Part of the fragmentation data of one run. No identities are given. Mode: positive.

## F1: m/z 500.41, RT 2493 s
{"masses": [337.2133, 338.2172, 355.2432, 382.2360, 383.2391, 386.3233, 427.2679, 444.2921, 446.2855, 450.3166, 455.2976, 455.3523, 456.3287, 464.2968, 482.3073, 483.3191], "heights": [7, 10, 6, 5, 14, 6, 4, 7, 8, 6, 5, 7, 20, 14, 100, 4]}

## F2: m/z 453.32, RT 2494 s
{"masses": [209.1660, 226.1927, 336.2300, 435.3353], "heights": [12, 6, 13, 100]}

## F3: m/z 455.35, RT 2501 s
{"masses": [209.1650, 210.1490, 210.1683, 211.1523, 226.1915, 227.1950, 327.2838, 336.2284, 337.2317, 418.3262, 436.3363, 437.3397, 455.3497], "heights": [22, 5, 21, 6, 8, 7, 4, 8, 22, 8, 84, 6, 100]}

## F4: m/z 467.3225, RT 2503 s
{"masses": [210.1488, 211.1523, 241.1551, 336.2280, 337.2129, 337.2310, 338.2157, 354.2387, 355.2421, 356.2259, 432.3046, 450.3156, 451.2995], "heights": [6, 4, 4, 7, 16, 16, 41, 11, 35, 6, 7, 100, 19]}

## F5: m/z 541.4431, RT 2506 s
{"masses": [198.0598, 201.0893, 217.7533, 224.9013, 230.8125, 258.7963, 312.2371, 337.2203, 354.8282, 387.0298, 387.4556, 425.8015, 453.3444, 454.3472, 455.5427, 456.3229, 456.5292, 469.3415, 482.9714, 483.3598, 512.2661, 524.3436, 524.7905, 529.1570], "heights": [7, 5, 5, 5, 5, 6, 6, 7, 7, 6, 6, 6, 25, 100, 5, 8, 5, 6, 6, 5, 8, 11, 10, 6]}

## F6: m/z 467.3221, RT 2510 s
{"masses": [336.2281, 337.2122, 354.2387, 449.3121], "heights": [5, 14, 17, 100]}

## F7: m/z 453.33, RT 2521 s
{"masses": [209.1653, 210.1493, 226.1918, 336.2287, 435.3337], "heights": [13, 4, 7, 15, 100]}

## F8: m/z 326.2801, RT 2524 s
{"masses": [100.1120, 182.1540, 199.2169, 209.1649, 210.1489, 227.1754, 308.2697, 309.2534, 326.2802], "heights": [6, 7, 8, 96, 76, 39, 100, 4, 74]}

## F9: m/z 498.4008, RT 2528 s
{"masses": [210.1512, 307.2032, 336.2135, 337.2141, 354.2402, 355.2251, 382.2351, 385.3193, 410.2668, 426.2607, 435.3236, 443.2898, 445.2820, 453.3381, 454.2915, 454.3471, 455.3248, 463.2929, 481.3044, 482.3448], "heights": [4, 4, 8, 22, 12, 6, 20, 14, 6, 5, 4, 6, 9, 4, 5, 21, 23, 19, 100, 8]}

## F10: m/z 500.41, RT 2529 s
{"masses": [337.2124, 338.2162, 355.2426, 383.2375, 386.3218, 411.2689, 427.2644, 444.2894, 446.2840, 455.2981, 455.3508, 456.3267, 464.2956, 482.3056, 483.3409], "heights": [8, 16, 7, 12, 12, 6, 8, 9, 8, 7, 4, 23, 19, 100, 7]}

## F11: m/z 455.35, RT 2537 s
{"masses": [209.1649, 210.1489, 210.1683, 211.1522, 226.1915, 227.1949, 336.2284, 337.2317, 418.3260, 436.3362, 437.3395, 455.3496], "heights": [22, 6, 21, 5, 8, 7, 8, 22, 7, 83, 6, 100]}

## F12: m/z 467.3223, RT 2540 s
{"masses": [210.1488, 211.1523, 241.1546, 242.1583, 336.2281, 337.2129, 337.2312, 338.2157, 341.2625, 354.2384, 355.2421, 356.2262, 432.3051, 450.3155, 451.2996], "heights": [6, 6, 5, 4, 8, 18, 19, 50, 4, 12, 34, 5, 7, 100, 21]}

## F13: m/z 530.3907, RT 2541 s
{"masses": [176.1113, 180.8460, 200.8939, 206.1259, 243.0028, 252.0011, 266.7568, 270.0878, 393.6818, 430.1439, 451.3283, 485.3334, 512.2758, 512.3069], "heights": [5, 5, 6, 6, 5, 6, 6, 8, 5, 6, 87, 100, 5, 12]}

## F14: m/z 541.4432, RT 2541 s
{"masses": [197.0935, 215.7461, 287.2433, 288.0268, 318.7010, 346.0670, 348.1029, 403.1657, 445.0625, 451.3283, 453.3418, 454.3471, 456.3190, 486.3271, 487.3380, 522.8477, 524.3376, 524.7899], "heights": [5, 5, 5, 4, 5, 5, 5, 6, 5, 11, 27, 100, 10, 6, 11, 6, 22, 9]}

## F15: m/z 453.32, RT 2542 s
{"masses": [209.1652, 210.1492, 226.1918, 336.2287, 417.3232, 435.3337, 436.3374], "heights": [14, 5, 8, 17, 4, 100, 8]}

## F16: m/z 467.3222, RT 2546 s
{"masses": [336.2281, 337.2122, 354.2387, 449.3121, 467.3226], "heights": [5, 14, 18, 100, 11]}

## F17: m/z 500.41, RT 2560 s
{"masses": [337.2116, 338.2158, 383.2378, 386.3211, 427.2620, 444.2925, 446.2809, 455.3505, 456.3267, 464.2958, 482.3057, 483.3131], "heights": [7, 14, 8, 10, 4, 6, 6, 5, 22, 20, 100, 5]}

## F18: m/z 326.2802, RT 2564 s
{"masses": [100.1121, 182.1539, 182.1904, 199.2169, 209.1649, 210.1489, 227.1755, 308.2697, 326.2802], "heights": [7, 7, 4, 7, 95, 77, 37, 100, 90]}

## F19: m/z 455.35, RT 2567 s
{"masses": [209.1649, 210.1489, 210.1683, 211.1522, 226.1915, 227.1949, 327.2838, 336.2283, 337.2316, 418.3260, 436.3362, 437.3394, 455.3496], "heights": [21, 6, 21, 6, 8, 7, 4, 8, 22, 8, 87, 7, 100]}

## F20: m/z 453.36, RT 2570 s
{"masses": [209.1660, 226.1926, 336.2299, 435.3352], "heights": [12, 6, 13, 100]}

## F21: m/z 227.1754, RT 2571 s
{"masses": [100.1121, 117.1387, 127.0866, 139.0867, 209.1648, 210.1682], "heights": [37, 11, 6, 9, 100, 11]}

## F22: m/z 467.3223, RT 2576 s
{"masses": [336.2282, 337.2122, 354.2387, 431.3019, 449.3121, 467.3225], "heights": [5, 15, 18, 4, 100, 5]}

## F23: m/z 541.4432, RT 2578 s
{"masses": [148.9724, 156.0384, 263.2634, 270.2997, 317.8411, 331.3031, 382.2353, 388.9185, 389.3994, 440.9701, 449.3177, 451.3279, 453.3420, 454.3467, 467.3141, 487.3420, 499.2440, 507.2624, 512.2646, 524.2208, 524.3416], "heights": [4, 4, 4, 4, 5, 5, 8, 4, 4, 4, 6, 7, 16, 100, 5, 5, 6, 6, 11, 5, 8]}

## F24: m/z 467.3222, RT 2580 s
{"masses": [209.1647, 210.1488, 211.1523, 336.2277, 337.2129, 337.2309, 338.2157, 354.2387, 355.2421, 356.2257, 431.3015, 432.3049, 449.3122, 450.3156, 451.2995, 467.3229], "heights": [5, 8, 5, 7, 17, 16, 35, 14, 29, 4, 5, 10, 22, 100, 18, 7]}

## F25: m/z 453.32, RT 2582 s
{"masses": [209.1653, 226.1919, 336.2288, 435.3338], "heights": [12, 6, 14, 100]}

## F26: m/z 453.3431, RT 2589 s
{"masses": [209.1664, 210.1504, 226.1930, 336.2305, 417.3257, 435.3363, 436.3396, 453.3466], "heights": [20, 6, 11, 20, 4, 100, 30, 88]}

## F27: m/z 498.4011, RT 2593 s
{"masses": [137.1362, 163.1730, 167.9446, 182.0537, 303.8068, 316.2282, 337.2150, 339.2149, 354.2398, 355.2256, 382.2355, 385.3191, 405.7112, 437.3150, 443.2914, 454.3486, 455.3248, 463.2919, 481.3043], "heights": [4, 5, 5, 4, 5, 6, 20, 5, 12, 9, 15, 19, 6, 7, 11, 33, 45, 8, 100]}

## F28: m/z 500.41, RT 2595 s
{"masses": [338.2158, 355.2415, 356.2245, 382.2342, 383.2377, 386.3204, 411.2707, 427.2635, 438.3140, 444.2893, 446.2843, 450.3167, 455.2952, 455.3491, 456.3266, 464.2951, 482.3056], "heights": [13, 7, 6, 4, 14, 13, 5, 8, 6, 6, 5, 5, 8, 5, 27, 18, 100]}

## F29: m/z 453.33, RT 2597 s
{"masses": [209.1650, 226.1916, 336.2283, 435.3332], "heights": [13, 7, 14, 100]}

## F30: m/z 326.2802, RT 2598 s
{"masses": [100.1121, 182.1540, 199.2169, 209.1649, 210.1489, 227.1755, 308.2697, 326.2802], "heights": [6, 8, 7, 83, 68, 34, 100, 90]}

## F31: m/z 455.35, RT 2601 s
{"masses": [209.1649, 210.1489, 210.1682, 211.1522, 226.1915, 227.1949, 327.2838, 336.2283, 337.2316, 418.3260, 436.3362, 437.3395, 455.3495], "heights": [21, 5, 20, 5, 7, 7, 4, 7, 22, 8, 78, 5, 100]}

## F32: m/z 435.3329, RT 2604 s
{"masses": [182.1552, 209.1664, 210.1504, 226.1929, 227.1963, 228.1609, 309.2558, 335.2468, 336.2303, 337.2337, 417.3254, 418.3288, 435.3360], "heights": [4, 34, 22, 46, 7, 6, 5, 8, 100, 19, 31, 8, 84]}

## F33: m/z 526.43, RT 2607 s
{"masses": [336.2143, 337.2143, 338.2151, 339.2177, 354.2390, 355.2436, 356.2456, 384.2392, 433.3076, 441.3396, 442.3426, 448.3289, 449.3134, 450.3166, 451.3261, 452.3278, 453.3319, 466.3394, 467.3194, 468.3267, 469.3366, 470.3372, 471.3448, 481.3279, 484.3495, 490.3367, 499.3364, 508.3491], "heights": [7, 10, 9, 11, 7, 11, 16, 9, 15, 18, 56, 16, 15, 23, 100, 48, 33, 55, 8, 9, 32, 32, 19, 38, 23, 6, 8, 68]}

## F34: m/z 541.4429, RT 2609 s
{"masses": [383.2362, 450.3143, 453.3425, 455.3171, 485.3282, 486.3353, 496.3202, 497.3511, 523.1129, 523.3307], "heights": [4, 6, 100, 17, 9, 16, 5, 7, 6, 24]}

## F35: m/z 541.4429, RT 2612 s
{"masses": [168.0783, 192.8542, 209.0775, 337.2134, 382.2344, 384.2398, 440.3373, 449.3142, 450.3225, 451.3285, 453.3411, 454.3474, 456.3209, 467.3203, 469.3350, 476.2847, 479.7506, 486.3344, 487.3397, 496.3519, 497.3148, 498.3582, 507.2620, 512.2669, 524.1191, 524.2220, 524.3384, 531.5820], "heights": [6, 7, 6, 9, 8, 8, 14, 18, 9, 19, 28, 100, 13, 9, 9, 7, 6, 13, 12, 7, 7, 8, 12, 24, 12, 12, 34, 7]}

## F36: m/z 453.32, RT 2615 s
{"masses": [209.1648, 226.1914, 336.2280, 435.3327], "heights": [12, 5, 12, 100]}

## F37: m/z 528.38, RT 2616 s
{"masses": [337.2121, 354.2383, 368.2545, 431.2998, 433.3167, 449.3122, 451.3277, 452.3294, 453.3344, 465.3083, 467.3223, 469.3383, 483.3180, 500.3795, 510.3643], "heights": [14, 36, 5, 8, 10, 78, 100, 8, 5, 7, 26, 33, 54, 6, 27]}

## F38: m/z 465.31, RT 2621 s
{"masses": [336.2281, 337.2122, 338.2440, 354.2387, 368.2180, 382.2336, 447.2968, 448.2804, 465.3070], "heights": [5, 10, 4, 11, 8, 100, 57, 7, 7]}

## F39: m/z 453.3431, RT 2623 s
{"masses": [209.1663, 210.1503, 226.1929, 336.2304, 417.3254, 435.3361, 436.3394, 453.3465], "heights": [20, 6, 10, 19, 4, 100, 27, 71]}

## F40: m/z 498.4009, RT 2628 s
{"masses": [144.9142, 272.1989, 337.2144, 354.2391, 382.2358, 385.3188, 410.2675, 443.2884, 453.3400, 454.3496, 455.3250, 463.2948, 481.3043, 481.3419], "heights": [4, 4, 15, 6, 15, 15, 7, 11, 7, 17, 26, 12, 100, 8]}

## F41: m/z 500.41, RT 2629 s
{"masses": [336.2164, 338.2159, 351.1916, 383.2366, 386.3214, 444.2913, 455.3500, 456.3263, 464.2951, 482.3057, 483.3181, 483.3562], "heights": [4, 10, 4, 8, 11, 5, 6, 13, 13, 100, 7, 9]}

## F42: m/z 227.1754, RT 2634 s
{"masses": [100.1121, 117.1387, 127.0867, 139.0867, 209.1648, 210.1683], "heights": [34, 11, 5, 8, 100, 10]}

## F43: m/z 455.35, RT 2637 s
{"masses": [209.1649, 210.1490, 210.1683, 211.1523, 226.1915, 227.1949, 336.2284, 337.2317, 418.3261, 436.3362, 437.3394, 455.3495], "heights": [23, 6, 22, 6, 8, 8, 8, 23, 8, 93, 6, 100]}

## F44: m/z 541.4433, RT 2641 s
{"masses": [201.1021, 356.2516, 383.2361, 450.3140, 453.3432, 454.3193, 455.3181, 485.3291, 486.3359, 496.3219, 497.3507, 523.1135, 523.3314], "heights": [6, 5, 5, 5, 100, 5, 16, 6, 11, 5, 9, 13, 28]}

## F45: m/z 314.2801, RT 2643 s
{"masses": [100.1121, 170.1540, 198.1489, 209.1648, 227.1755, 296.2696, 314.2802], "heights": [5, 14, 100, 81, 49, 31, 52]}

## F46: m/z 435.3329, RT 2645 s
{"masses": [209.1664, 210.1504, 226.1930, 227.1964, 228.1610, 309.2559, 335.2468, 336.2304, 337.2339, 417.3255, 418.3289, 435.3362], "heights": [33, 22, 50, 6, 6, 4, 8, 100, 17, 37, 8, 45]}

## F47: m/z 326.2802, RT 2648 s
{"masses": [100.1121, 182.1540, 199.2168, 209.1649, 210.1489, 227.1755, 308.2697, 309.2543, 326.2802], "heights": [5, 7, 7, 89, 73, 38, 100, 4, 58]}

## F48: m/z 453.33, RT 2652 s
{"masses": [209.1650, 226.1915, 336.2283, 435.3331], "heights": [12, 5, 12, 100]}

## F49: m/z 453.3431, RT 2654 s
{"masses": [209.1663, 210.1503, 226.1929, 336.2304, 417.3255, 435.3361, 436.3394, 453.3465], "heights": [19, 6, 10, 18, 4, 100, 26, 67]}

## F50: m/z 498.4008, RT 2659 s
{"masses": [210.1493, 266.2496, 336.2195, 337.1551, 337.2129, 340.7346, 354.2382, 355.2233, 368.1594, 382.2340, 385.3177, 394.8538, 410.2642, 426.2592, 437.3167, 443.2870, 445.2822, 448.8978, 454.3480, 455.3228, 463.2906, 464.2968, 481.3020, 481.3398], "heights": [7, 5, 5, 5, 25, 4, 12, 6, 4, 16, 18, 5, 11, 9, 6, 9, 7, 5, 27, 33, 12, 4, 100, 9]}

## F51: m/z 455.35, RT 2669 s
{"masses": [209.1649, 210.1488, 210.1683, 226.1915, 227.1949, 336.2282, 337.2317, 418.3260, 436.3361, 437.3394, 455.3497], "heights": [18, 4, 16, 6, 5, 6, 18, 6, 100, 5, 69]}

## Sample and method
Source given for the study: environmental samples
Instrument: LTQ Orbitrap Velos Pro
Study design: Stream water from hydraulic-fracturing-impacted and unimpacted streams was amended with the biocide DBNPA and incubated in microcosms. The study looks for DBNPA degradation products and brominated by-products over time in biotic and abiotic microcosms.
Time: day 7
Treatment: DBNPA biocide
Microcosm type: biotic
Material: stream water
Setting: West Elk stream
Health: hydraulic fracturing unimpacted
Dataset: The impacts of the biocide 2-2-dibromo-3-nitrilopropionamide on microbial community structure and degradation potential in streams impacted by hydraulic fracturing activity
